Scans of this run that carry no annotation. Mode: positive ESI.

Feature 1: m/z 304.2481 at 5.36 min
<pre>
{53.0027, 6},
{55.0547, 12},
{69.0700, 72},
{83.0858, 3},
{85.0287, 13},
{111.1164, 100},
{199.1685, 14}
</pre>

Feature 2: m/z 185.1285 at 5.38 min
<pre>
{69.0335, 5},
{70.0650, 16},
{72.0804, 4},
{97.0756, 3},
{98.0601, 57},
{100.0755, 6},
{114.0911, 3},
{125.1076, 19},
{126.0915, 100},
{143.1187, 9},
{185.1289, 23}
</pre>

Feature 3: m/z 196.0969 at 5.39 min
<pre>
{65.0386, 16},
{95.0600, 5},
{96.0443, 5},
{98.9839, 6},
{100.0754, 12},
{117.0570, 9},
{121.0280, 53},
{122.0600, 5},
{136.0754, 15},
{137.0593, 6},
{150.0915, 17},
{169.1331, 13},
{178.0856, 28},
{196.0960, 100}
</pre>

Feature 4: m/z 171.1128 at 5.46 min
<pre>
{55.0543, 6},
{56.0497, 6},
{57.0574, 9},
{72.0446, 10},
{72.0804, 5},
{84.0445, 36},
{84.0812, 11},
{89.0707, 5},
{108.0808, 8},
{125.1078, 100},
{126.0916, 4},
{130.0504, 19},
{154.0867, 4},
{171.1135, 76}
</pre>

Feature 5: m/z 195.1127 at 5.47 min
<pre>
{58.0290, 10},
{70.0650, 37},
{80.0498, 22},
{86.0604, 37},
{89.0595, 10},
{98.0601, 10},
{118.0650, 92},
{120.0440, 20},
{138.0663, 22},
{146.0601, 38},
{149.0713, 10},
{154.0867, 11},
{177.1021, 100},
{195.1135, 65}
</pre>

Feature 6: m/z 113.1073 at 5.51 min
<pre>
{53.0389, 3},
{56.0497, 5},
{58.0656, 13},
{68.0496, 2},
{70.0650, 100},
{72.0804, 3},
{81.0571, 6},
{94.0649, 2},
{95.0600, 11},
{96.0809, 51},
{113.1070, 29}
</pre>

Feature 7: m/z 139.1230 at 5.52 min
<pre>
{56.9652, 22},
{70.0651, 24},
{81.0696, 7},
{95.0600, 6},
{96.0808, 8},
{97.0758, 40},
{98.0961, 23},
{109.0763, 9},
{110.0838, 8},
{111.0919, 31},
{121.0394, 6},
{123.0910, 6},
{124.0998, 7},
{139.1232, 100}
</pre>

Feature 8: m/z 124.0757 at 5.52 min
<pre>
{53.0389, 1},
{68.0496, 1},
{79.0538, 1},
{80.0492, 5},
{81.0571, 4},
{82.9445, 3},
{83.0606, 1},
{96.0442, 4},
{96.0808, 2},
{108.0442, 1},
{109.0525, 17},
{114.1061, 1},
{124.0761, 100}
</pre>

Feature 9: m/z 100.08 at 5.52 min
<pre>
{55.0543, 100},
{56.0499, 74},
{58.0656, 93},
{72.0810, 35},
{82.0652, 45},
{83.0850, 68}
</pre>

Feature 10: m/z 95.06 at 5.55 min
<pre>
{53.9977, 100},
{54.0343, 66},
{67.0289, 3},
{68.0496, 4},
{95.0599, 26}
</pre>

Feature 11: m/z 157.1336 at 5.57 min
<pre>
{55.0546, 4},
{58.0655, 6},
{70.0650, 49},
{72.0805, 9},
{88.0753, 6},
{96.0809, 24},
{97.0756, 2},
{113.1069, 100},
{114.0910, 9},
{115.0869, 7},
{125.0705, 2},
{157.1334, 8}
</pre>

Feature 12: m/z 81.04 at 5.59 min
<pre>
{53.9978, 34},
{54.0343, 100},
{55.9127, 2}
</pre>

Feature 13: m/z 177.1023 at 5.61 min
<pre>
{53.0389, 4},
{60.9620, 3},
{70.0649, 3},
{71.0134, 3},
{72.0810, 4},
{80.0492, 74},
{82.0370, 5},
{92.0497, 7},
{98.0599, 27},
{108.0442, 4},
{118.0653, 7},
{136.0755, 25},
{154.0504, 15},
{177.1024, 100}
</pre>

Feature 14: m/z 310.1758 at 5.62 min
<pre>
{56.0499, 4},
{83.0600, 6},
{84.0445, 70},
{85.0286, 3},
{91.0543, 44},
{101.0710, 3},
{129.0654, 11},
{130.0501, 100},
{136.0754, 13},
{147.0768, 12},
{219.1120, 2},
{247.1079, 5},
{248.0903, 6},
{265.1199, 12}
</pre>

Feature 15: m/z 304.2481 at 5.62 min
<pre>
{53.0026, 6},
{55.0547, 13},
{69.0700, 78},
{83.0858, 3},
{85.0285, 4},
{111.1164, 100},
{199.1682, 13}
</pre>

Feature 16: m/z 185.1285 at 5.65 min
<pre>
{69.0334, 5},
{70.0655, 16},
{72.0810, 10},
{97.0764, 8},
{98.0600, 54},
{100.0753, 5},
{114.0909, 9},
{125.1076, 18},
{126.0914, 100},
{141.1384, 9},
{143.1181, 8},
{185.1288, 26}
</pre>

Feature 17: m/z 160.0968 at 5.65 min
<pre>
{55.0546, 8},
{56.0497, 7},
{69.0334, 15},
{70.0649, 38},
{72.0810, 38},
{86.0604, 38},
{96.0808, 25},
{98.0598, 84},
{98.0969, 33},
{100.0754, 78},
{114.0922, 8},
{124.0762, 9},
{142.0860, 100},
{160.0961, 59}
</pre>

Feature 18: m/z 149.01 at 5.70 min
<pre>
{59.0493, 4},
{62.9293, 42},
{73.0649, 4},
{86.8764, 2},
{105.0171, 2},
{121.9667, 5},
{124.9684, 2},
{125.9976, 100},
{149.0139, 21}
</pre>

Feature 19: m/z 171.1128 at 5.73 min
<pre>
{55.0543, 7},
{56.0497, 2},
{57.0575, 9},
{72.0446, 11},
{84.0445, 25},
{84.0809, 11},
{89.0709, 9},
{100.1115, 4},
{108.0804, 7},
{125.1077, 100},
{126.0916, 2},
{130.0508, 14},
{154.0849, 3},
{171.1135, 80}
</pre>

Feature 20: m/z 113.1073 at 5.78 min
<pre>
{53.0389, 5},
{56.0497, 3},
{58.0655, 8},
{70.0650, 100},
{72.0810, 6},
{79.0544, 5},
{81.0571, 5},
{95.0600, 8},
{96.0809, 59},
{113.1068, 31}
</pre>

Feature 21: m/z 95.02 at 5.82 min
<pre>
{53.9977, 100},
{54.0342, 81},
{68.0496, 4}
</pre>

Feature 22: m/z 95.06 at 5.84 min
<pre>
{53.9977, 100},
{54.0343, 74},
{67.0294, 3},
{68.0496, 9},
{95.0600, 39}
</pre>

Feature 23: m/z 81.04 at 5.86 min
<pre>
{53.9978, 45},
{54.0343, 100}
</pre>

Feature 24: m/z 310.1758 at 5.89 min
<pre>
{56.0499, 5},
{83.0601, 7},
{84.0445, 72},
{85.0285, 3},
{91.0544, 46},
{101.0711, 4},
{129.0655, 14},
{130.0502, 100},
{136.0755, 12},
{147.0768, 10},
{219.1120, 3},
{247.1066, 5},
{248.0905, 7},
{265.1165, 14}
</pre>

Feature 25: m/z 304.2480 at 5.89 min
<pre>
{53.0026, 6},
{55.0547, 14},
{69.0700, 87},
{83.0851, 4},
{85.0285, 2},
{111.1164, 100},
{199.1686, 10}
</pre>

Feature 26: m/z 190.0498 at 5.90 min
<pre>
{54.9490, 3},
{77.9071, 2},
{81.0336, 6},
{89.0388, 22},
{91.8773, 3},
{98.0601, 3},
{110.0597, 20},
{116.0500, 27},
{116.0710, 4},
{149.0229, 5},
{162.0550, 100},
{190.0486, 51}
</pre>

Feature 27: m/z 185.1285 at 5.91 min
<pre>
{69.0334, 6},
{70.0650, 19},
{72.0810, 14},
{97.0757, 8},
{98.0601, 57},
{100.0754, 5},
{114.0909, 9},
{125.1076, 21},
{126.0915, 100},
{141.1384, 13},
{143.1183, 9},
{185.1288, 29}
</pre>

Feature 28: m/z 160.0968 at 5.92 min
<pre>
{69.0334, 15},
{70.0649, 38},
{72.0810, 34},
{86.0596, 37},
{98.0602, 100},
{98.0960, 44},
{98.1338, 8},
{100.0755, 57},
{117.0570, 7},
{118.0859, 10},
{124.0762, 9},
{142.0865, 100},
{147.9981, 8},
{160.0965, 83}
</pre>

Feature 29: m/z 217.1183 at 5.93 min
<pre>
{55.0543, 3},
{65.9455, 3},
{69.0699, 3},
{70.0651, 100},
{96.0443, 17},
{104.0037, 3},
{111.1164, 3},
{112.0757, 53},
{115.0870, 4},
{129.1573, 3},
{157.0981, 7},
{173.0815, 5},
{175.1076, 14}
</pre>

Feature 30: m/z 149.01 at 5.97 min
<pre>
{61.0121, 2},
{62.9293, 42},
{73.0649, 10},
{107.9878, 4},
{121.9667, 14},
{125.9975, 100},
{135.8649, 3}
</pre>

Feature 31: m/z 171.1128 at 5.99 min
<pre>
{55.0543, 7},
{56.0497, 3},
{57.0575, 13},
{72.0447, 17},
{72.0804, 3},
{83.0851, 3},
{84.0445, 34},
{84.0811, 11},
{89.0707, 8},
{108.0804, 9},
{112.0757, 3},
{125.1078, 100},
{130.0502, 14},
{171.1134, 78}
</pre>

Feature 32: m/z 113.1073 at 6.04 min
<pre>
{53.0389, 5},
{56.0497, 6},
{58.0656, 9},
{70.0649, 100},
{72.0810, 6},
{79.0545, 3},
{81.0571, 3},
{95.0600, 7},
{96.0808, 52},
{113.1068, 24}
</pre>

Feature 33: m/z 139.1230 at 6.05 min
<pre>
{56.9651, 9},
{70.0651, 21},
{81.0696, 3},
{96.0684, 6},
{96.0809, 4},
{97.0758, 35},
{98.0962, 21},
{109.0763, 8},
{110.0838, 8},
{111.0920, 27},
{121.0394, 4},
{121.0760, 3},
{124.0998, 7},
{139.1232, 100}
</pre>

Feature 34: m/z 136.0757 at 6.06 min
<pre>
{91.0543, 43},
{95.0601, 11},
{108.0442, 14},
{111.9667, 7},
{136.0755, 100}
</pre>

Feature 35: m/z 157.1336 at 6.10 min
<pre>
{58.0655, 8},
{70.0655, 50},
{72.0809, 10},
{88.0761, 5},
{96.0808, 26},
{97.0766, 2},
{113.1079, 100},
{114.0910, 10},
{115.0870, 7},
{125.0705, 6},
{157.1331, 8}
</pre>

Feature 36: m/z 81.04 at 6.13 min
<pre>
{50.9182, 2},
{53.9977, 38},
{54.0342, 100}
</pre>

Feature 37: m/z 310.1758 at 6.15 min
<pre>
{56.0499, 4},
{83.0601, 7},
{84.0445, 67},
{85.0285, 3},
{91.0544, 41},
{101.0713, 3},
{129.0655, 15},
{130.0502, 100},
{136.0756, 13},
{147.0768, 11},
{219.1102, 3},
{247.1075, 5},
{248.0906, 7},
{265.1201, 13}
</pre>

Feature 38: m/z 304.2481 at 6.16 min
<pre>
{53.0026, 5},
{55.0546, 14},
{69.0700, 70},
{83.0858, 4},
{85.0286, 2},
{111.1174, 100},
{199.1689, 14}
</pre>

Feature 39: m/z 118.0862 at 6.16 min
<pre>
{55.0543, 3},
{58.0656, 100},
{59.0730, 4},
{72.0810, 2},
{76.0760, 37},
{100.0754, 35},
{118.0858, 37}
</pre>

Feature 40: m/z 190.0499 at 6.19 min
<pre>
{81.0336, 9},
{89.0388, 16},
{116.0497, 18},
{134.0595, 2},
{162.0548, 100},
{190.0508, 40}
</pre>

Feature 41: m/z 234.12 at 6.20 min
<pre>
{58.0651, 2},
{62.9294, 44},
{80.0492, 25},
{96.0443, 3},
{106.0650, 2},
{134.0598, 6},
{169.8712, 6},
{187.8831, 100},
{192.8882, 3},
{193.0968, 43},
{210.8998, 56}
</pre>

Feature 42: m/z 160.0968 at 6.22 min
<pre>
{53.0026, 5},
{56.0497, 5},
{66.9041, 4},
{69.0335, 22},
{70.0650, 31},
{86.0596, 22},
{96.0809, 16},
{98.0599, 84},
{98.0967, 26},
{100.0754, 23},
{115.0542, 4},
{124.0762, 9},
{142.0863, 100},
{160.0964, 70}
</pre>

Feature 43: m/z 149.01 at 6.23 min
<pre>
{62.9294, 53},
{73.0650, 4},
{73.0839, 2},
{83.0801, 2},
{107.9868, 3},
{121.9668, 5},
{125.9977, 100},
{137.9802, 2},
{149.0139, 22}
</pre>

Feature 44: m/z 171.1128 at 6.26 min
<pre>
{55.0543, 10},
{56.0498, 4},
{57.0574, 12},
{72.0444, 21},
{72.0810, 3},
{84.0444, 38},
{84.0810, 11},
{89.0707, 10},
{100.1125, 3},
{108.0805, 4},
{112.0758, 8},
{125.1076, 100},
{130.0500, 25},
{171.1133, 83}
</pre>

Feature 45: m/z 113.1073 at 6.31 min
<pre>
{53.0389, 3},
{55.0546, 2},
{56.0497, 6},
{58.0653, 9},
{70.0650, 100},
{72.0804, 7},
{79.0538, 3},
{81.0571, 2},
{95.0600, 7},
{96.0809, 51},
{113.1069, 30}
</pre>

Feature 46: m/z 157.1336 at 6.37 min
<pre>
{58.0655, 6},
{70.0655, 55},
{72.0809, 10},
{80.0498, 2},
{88.0761, 3},
{96.0808, 26},
{97.0766, 5},
{113.1079, 100},
{114.0911, 14},
{115.0870, 15},
{125.0706, 6},
{139.0859, 3},
{157.1341, 9}
</pre>

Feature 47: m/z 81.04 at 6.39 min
<pre>
{53.9977, 37},
{54.0342, 100}
</pre>

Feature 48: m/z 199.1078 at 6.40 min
<pre>
{55.0546, 12},
{66.0339, 10},
{69.0700, 86},
{74.0964, 11},
{108.0676, 10},
{109.0763, 36},
{111.1164, 67},
{121.0760, 38},
{133.0756, 23},
{135.0913, 42},
{158.1549, 26},
{163.0869, 43},
{181.0962, 39},
{199.1074, 100}
</pre>

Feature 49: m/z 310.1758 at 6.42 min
<pre>
{56.0499, 4},
{65.0386, 2},
{83.0600, 5},
{84.0445, 70},
{91.0543, 48},
{101.0713, 3},
{129.0654, 13},
{130.0501, 100},
{136.0754, 14},
{147.0767, 10},
{247.1078, 5},
{248.0905, 6},
{265.1198, 14}
</pre>

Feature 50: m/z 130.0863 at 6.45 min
<pre>
{50.0530, 3},
{56.0497, 4},
{57.0700, 10},
{58.0655, 21},
{67.0544, 4},
{71.0605, 5},
{73.0282, 6},
{74.0958, 4},
{78.0312, 4},
{84.0444, 16},
{84.0810, 51},
{103.1211, 4},
{112.0757, 100},
{130.0866, 62}
</pre>

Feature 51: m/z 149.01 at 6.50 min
<pre>
{62.9294, 43},
{73.0650, 3},
{121.9667, 8},
{125.9976, 100},
{149.0140, 19}
</pre>

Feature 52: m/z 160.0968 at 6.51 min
<pre>
{56.0498, 4},
{68.0496, 4},
{69.0335, 22},
{70.0649, 37},
{72.0810, 6},
{86.0596, 29},
{96.0809, 6},
{98.0602, 85},
{98.0961, 28},
{100.0758, 33},
{112.0758, 4},
{124.0762, 20},
{142.0864, 100},
{160.0968, 64}
</pre>

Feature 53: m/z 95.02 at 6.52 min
<pre>
{53.9978, 100},
{54.0343, 79},
{67.0294, 3},
{68.0496, 3}
</pre>

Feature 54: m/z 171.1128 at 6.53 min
<pre>
{55.0546, 11},
{56.0497, 4},
{57.0577, 9},
{72.0446, 22},
{84.0445, 29},
{84.0809, 11},
{89.0706, 18},
{100.1124, 3},
{108.0804, 4},
{112.0757, 12},
{125.1076, 100},
{130.0502, 14},
{130.0867, 4},
{171.1133, 87}
</pre>

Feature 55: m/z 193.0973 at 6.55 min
<pre>
{58.0651, 6},
{59.0495, 78},
{80.0493, 72},
{86.0596, 6},
{96.0443, 9},
{106.0650, 8},
{110.0608, 2},
{117.0906, 2},
{118.0652, 3},
{134.0597, 30},
{152.0712, 8},
{162.0551, 3},
{165.1150, 2},
{193.0968, 100}
</pre>

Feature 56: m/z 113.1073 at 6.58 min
<pre>
{53.0389, 2},
{56.0497, 5},
{58.0655, 8},
{70.0649, 100},
{79.0544, 2},
{81.0571, 5},
{94.0649, 3},
{95.0609, 7},
{96.0808, 52},
{113.1068, 29}
</pre>

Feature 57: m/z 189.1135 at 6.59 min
<pre>
{62.9819, 4},
{64.9273, 2},
{66.0340, 48},
{88.9090, 2},
{94.8862, 3},
{106.9039, 5},
{107.0602, 100},
{148.0867, 45},
{157.0066, 2},
{171.0052, 3},
{179.1521, 3},
{189.1126, 74}
</pre>

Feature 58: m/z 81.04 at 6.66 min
<pre>
{53.9977, 34},
{54.0343, 100}
</pre>

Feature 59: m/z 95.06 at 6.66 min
<pre>
{53.9978, 100},
{54.0343, 87},
{67.0294, 2},
{68.0496, 3},
{95.0602, 20}
</pre>

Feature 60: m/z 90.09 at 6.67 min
<pre>
{55.0543, 4},
{70.0655, 10},
{72.0811, 100},
{90.0913, 48}
</pre>

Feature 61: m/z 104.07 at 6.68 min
<pre>
{58.0651, 29},
{60.0810, 69},
{62.0601, 100},
{86.0597, 33}
</pre>

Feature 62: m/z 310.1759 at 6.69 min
<pre>
{56.0500, 3},
{83.0601, 6},
{84.0445, 65},
{91.0543, 40},
{101.0712, 3},
{129.0654, 12},
{130.0502, 100},
{136.0754, 12},
{147.0769, 11},
{219.1151, 2},
{247.1079, 4},
{248.0910, 8},
{265.1201, 13}
</pre>

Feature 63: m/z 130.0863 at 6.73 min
<pre>
{58.0655, 12},
{70.0649, 8},
{70.1033, 5},
{71.0605, 7},
{74.0964, 9},
{75.9464, 5},
{84.0444, 8},
{84.0811, 47},
{88.0753, 8},
{89.9891, 6},
{91.0469, 6},
{112.0756, 100},
{130.0865, 60}
</pre>

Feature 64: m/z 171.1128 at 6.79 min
<pre>
{55.0547, 14},
{57.0578, 7},
{58.0651, 5},
{72.0446, 35},
{83.0858, 7},
{84.0445, 36},
{84.0810, 13},
{89.0707, 20},
{100.1125, 5},
{108.0805, 5},
{112.0758, 13},
{125.1077, 100},
{130.0502, 18},
{171.1133, 79}
</pre>

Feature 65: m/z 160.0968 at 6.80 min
<pre>
{69.0335, 15},
{70.0649, 36},
{72.0810, 14},
{86.0596, 32},
{98.0601, 100},
{98.0970, 39},
{100.0755, 48},
{124.0762, 7},
{142.0865, 90},
{160.0966, 70}
</pre>

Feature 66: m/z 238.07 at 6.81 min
<pre>
{62.9293, 6},
{64.9275, 45},
{173.8681, 5},
{187.8827, 14},
{191.8782, 100},
{214.8947, 53},
{214.9287, 8}
</pre>

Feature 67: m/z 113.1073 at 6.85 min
<pre>
{53.0389, 2},
{58.0655, 7},
{70.0649, 100},
{72.0810, 3},
{79.0544, 2},
{81.0571, 5},
{95.0600, 6},
{96.0808, 46},
{113.1067, 28}
</pre>

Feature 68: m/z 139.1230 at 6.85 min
<pre>
{50.8958, 2},
{56.9651, 2},
{70.0649, 16},
{81.0571, 3},
{93.0444, 3},
{95.0600, 4},
{96.0684, 4},
{97.0757, 34},
{98.0969, 14},
{109.0763, 3},
{110.0838, 4},
{111.0921, 23},
{121.0394, 14},
{139.1232, 100}
</pre>

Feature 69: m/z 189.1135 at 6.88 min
<pre>
{66.0341, 41},
{106.9040, 2},
{107.0605, 100},
{148.0869, 43},
{189.1129, 80}
</pre>

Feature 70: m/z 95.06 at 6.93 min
<pre>
{53.9978, 100},
{54.0343, 83},
{67.0289, 3},
{95.0601, 13}
</pre>

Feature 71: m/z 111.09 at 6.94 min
<pre>
{69.0699, 13},
{70.0655, 29},
{83.0599, 5},
{107.9686, 3},
{111.0918, 100}
</pre>

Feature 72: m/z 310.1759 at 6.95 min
<pre>
{56.0499, 4},
{65.0386, 2},
{83.0601, 6},
{84.0445, 74},
{91.0544, 45},
{101.0706, 3},
{129.0655, 13},
{130.0502, 100},
{136.0754, 12},
{147.0770, 12},
{247.1082, 5},
{248.0909, 7},
{265.1162, 14}
</pre>

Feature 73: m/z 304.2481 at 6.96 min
<pre>
{53.0023, 7},
{55.0543, 8},
{69.0700, 64},
{83.0858, 3},
{84.0444, 3},
{91.0543, 2},
{111.1164, 100},
{130.0502, 2},
{199.1682, 14}
</pre>

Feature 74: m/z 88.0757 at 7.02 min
<pre>
{53.0389, 2},
{70.0650, 58},
{71.0491, 2},
{71.0605, 2},
{88.0761, 100}
</pre>

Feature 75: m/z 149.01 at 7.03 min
<pre>
{62.9293, 47},
{73.0649, 2},
{121.9667, 8},
{125.9975, 100},
{126.0554, 3},
{149.0140, 24}
</pre>

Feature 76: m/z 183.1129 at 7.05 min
<pre>
{53.0389, 4},
{56.0498, 7},
{68.0496, 17},
{86.0603, 4},
{96.0442, 70},
{98.0600, 6},
{100.0753, 54},
{108.0687, 4},
{123.0921, 17},
{124.0760, 100},
{137.0715, 5},
{141.1018, 15},
{165.1027, 7},
{183.1122, 26}
</pre>

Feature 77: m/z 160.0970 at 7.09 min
<pre>
{57.0338, 5},
{68.0497, 5},
{69.0336, 30},
{70.0651, 39},
{72.0807, 5},
{86.0598, 27},
{96.0810, 10},
{98.0603, 100},
{98.0962, 37},
{100.0755, 4},
{112.0761, 6},
{124.0764, 14},
{142.0867, 97},
{160.0969, 54}
</pre>

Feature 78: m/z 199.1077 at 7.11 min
<pre>
{61.0285, 6},
{66.0341, 11},
{108.0679, 12},
{109.0765, 44},
{121.0762, 41},
{122.0828, 6},
{125.0708, 12},
{133.0758, 21},
{135.0917, 37},
{137.0718, 6},
{145.0759, 6},
{163.0874, 38},
{181.0965, 27},
{199.1073, 100}
</pre>

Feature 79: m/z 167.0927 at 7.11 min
<pre>
{54.0342, 11},
{81.0446, 100},
{86.0604, 3},
{107.0603, 2},
{121.0760, 6},
{122.0714, 33},
{126.0553, 2},
{139.0982, 34},
{140.0822, 3},
{149.0712, 2},
{167.0927, 70}
</pre>

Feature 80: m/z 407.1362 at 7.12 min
<pre>
{126.0458, 12},
{139.0543, 13},
{152.0623, 8},
{166.0646, 10},
{167.0740, 23},
{173.0145, 5},
{175.0307, 6},
{230.0370, 48},
{258.0308, 100},
{286.0276, 81},
{318.0546, 67},
{346.0827, 16},
{364.0930, 18},
{407.1380, 12}
</pre>

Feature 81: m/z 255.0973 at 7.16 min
<pre>
{53.0390, 11},
{56.0498, 9},
{81.0336, 48},
{83.0491, 5},
{83.0599, 3},
{84.0444, 100},
{84.0810, 6},
{109.0288, 40},
{126.0555, 11},
{129.0652, 6},
{130.0501, 82},
{147.0768, 4},
{150.0913, 5},
{238.0715, 4}
</pre>

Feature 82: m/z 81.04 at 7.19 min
<pre>
{53.0389, 3},
{53.9978, 34},
{54.0343, 100},
{70.0166, 2}
</pre>

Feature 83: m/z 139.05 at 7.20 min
<pre>
{56.9652, 5},
{66.0341, 9},
{70.0651, 5},
{93.0446, 43},
{97.0758, 6},
{98.0961, 3},
{111.0920, 5},
{121.0395, 100},
{139.0502, 4}
</pre>

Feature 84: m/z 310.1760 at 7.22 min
<pre>
{56.0498, 4},
{65.0386, 4},
{83.0607, 6},
{84.0444, 66},
{85.0285, 32},
{91.0543, 48},
{129.0653, 13},
{130.0500, 100},
{136.0752, 13},
{147.0766, 12},
{247.1068, 4},
{248.0907, 7},
{251.0559, 5},
{265.1198, 13}
</pre>

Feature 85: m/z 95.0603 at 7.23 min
<pre>
{53.9977, 100},
{54.0342, 95},
{68.0496, 4},
{95.0601, 44}
</pre>

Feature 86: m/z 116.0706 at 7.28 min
<pre>
{55.0183, 27},
{55.0545, 21},
{56.0498, 2},
{56.0577, 4},
{57.0337, 10},
{70.0650, 24},
{71.0493, 26},
{72.0806, 100},
{73.0840, 15},
{75.0999, 4},
{98.0601, 26},
{99.0438, 10},
{116.0711, 64}
</pre>

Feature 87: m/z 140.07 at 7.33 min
<pre>
{81.0447, 3},
{94.0476, 7},
{95.0610, 3},
{96.0444, 25},
{97.0520, 7},
{98.0601, 3},
{98.9839, 5},
{122.0436, 16},
{122.0601, 4},
{125.0467, 100},
{140.0713, 97}
</pre>

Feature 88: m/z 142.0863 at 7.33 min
<pre>
{55.0543, 8},
{56.0498, 3},
{68.0498, 66},
{69.0699, 8},
{70.0649, 2},
{72.0805, 9},
{81.0572, 2},
{82.0653, 4},
{82.0878, 2},
{96.0810, 84},
{100.0755, 7},
{114.0542, 2},
{124.0763, 7},
{142.0866, 100}
</pre>

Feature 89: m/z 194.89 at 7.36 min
<pre>
{65.0388, 16},
{92.0498, 34},
{120.0441, 100}
</pre>

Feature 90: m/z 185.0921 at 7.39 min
<pre>
{69.0335, 10},
{70.0651, 36},
{72.0806, 42},
{95.0600, 100},
{97.0758, 34},
{108.0677, 32},
{114.0914, 33},
{121.0759, 46},
{137.0716, 23},
{140.0493, 18},
{141.1382, 38},
{149.0713, 11},
{167.0825, 19},
{185.0910, 98}
</pre>

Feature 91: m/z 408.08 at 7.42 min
<pre>
{126.0460, 14},
{139.0545, 19},
{140.0619, 6},
{152.0624, 7},
{166.0650, 9},
{167.0740, 23},
{175.0308, 7},
{230.0371, 56},
{258.0307, 100},
{286.0278, 69},
{304.0367, 77},
{332.0701, 10},
{362.0403, 17},
{408.0832, 19}
</pre>

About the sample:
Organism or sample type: Homo sapiens
Instrument: Q Exactive
Study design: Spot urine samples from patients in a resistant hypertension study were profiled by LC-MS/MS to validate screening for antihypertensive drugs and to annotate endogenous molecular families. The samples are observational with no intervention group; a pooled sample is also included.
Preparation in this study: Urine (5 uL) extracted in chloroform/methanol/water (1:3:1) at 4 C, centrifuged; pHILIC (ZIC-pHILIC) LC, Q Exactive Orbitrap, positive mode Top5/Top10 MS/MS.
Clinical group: resistant hypertension patients
Smoking: ExSmoker
Extract: chloroform/methanol/water (1:3:1)
Material: urine
Method: pHILIC, Q Exactive, positive mode MS/MS
Title: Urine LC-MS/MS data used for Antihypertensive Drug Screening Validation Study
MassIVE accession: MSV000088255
